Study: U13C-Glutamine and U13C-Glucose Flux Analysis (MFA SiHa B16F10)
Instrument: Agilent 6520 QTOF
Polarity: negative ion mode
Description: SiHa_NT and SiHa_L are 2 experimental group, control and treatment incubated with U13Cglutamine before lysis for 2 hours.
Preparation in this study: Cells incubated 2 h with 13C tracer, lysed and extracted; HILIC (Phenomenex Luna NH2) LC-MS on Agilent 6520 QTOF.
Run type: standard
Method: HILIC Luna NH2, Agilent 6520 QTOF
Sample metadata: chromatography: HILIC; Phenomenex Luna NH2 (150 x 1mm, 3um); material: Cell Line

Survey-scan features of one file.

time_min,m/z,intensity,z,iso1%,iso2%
27.17,649.385,1.4e3,-,-,-
27.17,657.364,1.4e3,-,-,-
27.17,727.405,1.4e3,-,-,-
27.17,853.430,1.2e3,-,-,-
27.17,617.351,1.2e3,-,-,-
27.17,749.381,1.1e3,-,-,-
27.17,608.363,1.1e3,-,-,-
27.17,765.407,1.1e3,-,-,-
27.17,689.365,1.1e3,-,-,-
27.17,677.382,1.1e3,-,-,-
27.17,967.476,1.0e3,-,-,-
27.17,319.152,9.2e2,-,-,-
27.18,350.090,1.7e3,-,-,-
27.18,299.213,1.4e3,-,-,-
27.18,684.374,1.1e3,-,-,-
27.18,716.384,1.1e3,-,-,-
27.18,672.364,1.1e3,-,-,-
27.18,428.008,1.1e3,-,-,-
27.20,444.976,1.7e3,-,-,-
27.20,819.420,1.3e3,-,-,-
27.20,667.374,1.2e3,-,-,-
27.20,507.298,1.1e3,-,-,-
27.20,773.423,9.8e2,-,-,-
27.20,663.377,9.5e2,-,-,-
27.22,430.976,1.5e3,-,-,-
27.22,418.252,1.5e3,-,-,-
27.22,635.377,1.3e3,-,-,-
27.22,999.929,1.2e3,-,-,-
27.22,626.353,1.1e3,-,-,-
27.22,243.202,1.1e3,-,-,-
27.22,713.385,1.1e3,-,-,-
27.22,670.374,9.3e2,-,-,-
27.22,496.292,9.2e2,-,-,-
27.23,299.209,1.7e3,-,-,-
27.23,404.234,1.6e3,-,-,-
27.23,431.239,1.5e3,-,-,-
27.23,509.301,1.5e3,-,-,-
27.23,325.039,1.3e3,-,-,-
27.23,494.288,1.1e3,-,-,-
27.23,600.316,1.1e3,-,-,-
